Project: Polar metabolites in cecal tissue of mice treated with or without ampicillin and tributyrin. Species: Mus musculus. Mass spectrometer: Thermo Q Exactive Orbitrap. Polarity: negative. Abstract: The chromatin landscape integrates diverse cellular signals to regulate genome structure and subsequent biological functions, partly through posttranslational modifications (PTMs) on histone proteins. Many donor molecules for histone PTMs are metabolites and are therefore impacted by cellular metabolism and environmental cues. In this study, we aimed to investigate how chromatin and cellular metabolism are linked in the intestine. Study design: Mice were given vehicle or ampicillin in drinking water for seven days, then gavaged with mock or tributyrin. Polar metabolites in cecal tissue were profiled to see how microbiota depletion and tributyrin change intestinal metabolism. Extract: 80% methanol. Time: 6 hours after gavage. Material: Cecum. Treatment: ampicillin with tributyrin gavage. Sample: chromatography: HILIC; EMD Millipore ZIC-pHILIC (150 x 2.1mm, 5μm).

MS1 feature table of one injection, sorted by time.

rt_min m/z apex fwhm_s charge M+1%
4.88 343.213 1.6e5 9 - -
4.88 93.010 1.3e5 12 - -
4.88 236.093 1.1e5 7 - -
4.88 113.036 1.1e5 9 - -
4.88 135.045 1.1e5 14 - -
4.88 206.082 1.0e5 7 - -
4.88 195.066 8.6e4 13 - -
4.88 270.125 7.9e4 9 - -
4.88 257.078 6.6e4 9 - -
4.89 496.305 3.2e5 9 1 30
4.89 596.391 1.4e5 23 - -
4.89 650.403 1.3e5 5 - -
4.89 723.519 1.2e5 45 - -
4.89 832.513 1.1e5 11 - -
4.89 467.214 1.1e5 7 - -
4.91 342.088 4.1e5 11 - -
4.91 175.061 1.8e5 16 - -
4.91 214.145 1.1e5 11 - -
4.91 296.082 1.0e5 7 - -
4.91 200.039 5.6e4 9 - -
4.92 513.290 4.1e5 11 - -
4.92 561.251 2.7e5 23 1 40
4.92 761.517 2.0e5 32 - -
4.92 559.168 1.7e5 13 - -
4.92 459.275 9.6e4 11 - -
4.92 468.273 8.6e4 9 - -
4.92 809.517 8.5e4 9 - -
4.92 863.563 6.0e4 13 1 57
4.94 151.051 4.6e5 9 - -
4.95 475.124 1.4e5 13 1 24
4.95 774.531 7.6e4 7 - -
4.95 457.236 7.5e4 22 - -
4.95 700.501 6.5e4 51 - -
4.97 72.988 1.9e5 33 - -
4.97 163.025 1.3e5 11 - -
4.97 277.060 8.0e4 11 - -
4.98 697.481 1.3e5 45 - -
5.00 114.936 1.1e5 5 - -
5.00 127.051 6.3e4 20 - -
5.01 699.496 1.4e5 69 - -
5.01 672.470 1.2e5 25 - -
5.01 800.545 1.0e5 60 - -
5.01 738.509 8.0e4 65 - -
5.01 726.545 7.9e4 54 - -
5.01 723.494 5.9e4 29 1 69
5.01 741.528 5.9e4 55 - -
5.04 673.481 1.0e5 78 1 45
5.04 832.605 9.4e4 84 - -
5.04 720.498 9.0e4 54 1 32
5.04 743.543 7.9e4 60 - -
5.04 744.554 7.5e4 47 - -
5.06 114.056 8.5e4 247 - -
5.06 409.024 5.6e4 13 - -
5.07 465.304 1.5e5 49 - -
5.07 852.576 1.1e5 51 - -
5.10 829.580 1.4e5 51 - -
5.10 776.545 1.1e5 69 1 56
5.10 740.524 9.4e4 73 - -
5.10 751.550 8.6e4 51 - -
5.12 122.036 1.4e5 7 - -
5.12 93.010 1.0e5 15 - -
5.12 123.020 6.1e4 18 - -
5.12 152.047 5.7e4 18 - -
5.13 850.561 9.6e4 51 - -
5.13 774.543 8.0e4 58 - -
5.13 848.599 7.4e4 53 - -
5.13 853.580 6.7e4 60 - -
5.13 765.527 5.7e4 55 - -
5.15 114.936 1.4e5 9 - -
5.15 121.030 1.4e5 138 - -
5.15 60.978 9.8e4 7 - -
5.15 184.025 6.4e4 11 - -
5.16 843.559 1.3e5 53 - -
5.16 845.574 8.8e4 53 - -
5.16 772.528 8.3e4 83 - -
5.19 821.575 1.6e5 58 - -
5.19 870.587 1.3e5 51 1 51
5.19 855.595 1.0e5 62 - -
5.19 868.571 7.2e4 42 1 53
5.22 764.523 1.1e5 71 - -
5.22 792.540 8.1e4 45 1 49
5.25 60.977 1.5e5 13 - -
5.25 164.047 6.2e4 53 - -
5.25 162.079 6.2e4 11 - -
5.28 657.332 1.6e5 26 - -
5.28 700.529 8.3e4 65 - -
5.28 806.584 7.2e4 42 1 27
5.28 714.508 6.0e4 36 - -
5.31 328.162 2.9e5 29 2 37
5.31 767.543 9.6e4 51 - -
5.31 824.545 6.4e4 56 - -
5.34 847.591 1.1e5 74 - -
5.37 91.030 3.9e5 9 - -
5.37 60.978 1.3e5 11 - -
5.37 278.606 5.6e4 22 - -
5.37 819.559 2.4e5 60 - -
5.40 143.035 2.1e5 13 - -
5.40 432.981 9.2e4 20 - -
5.40 93.009 7.9e4 11 - -
5.40 99.045 7.5e4 11 - -
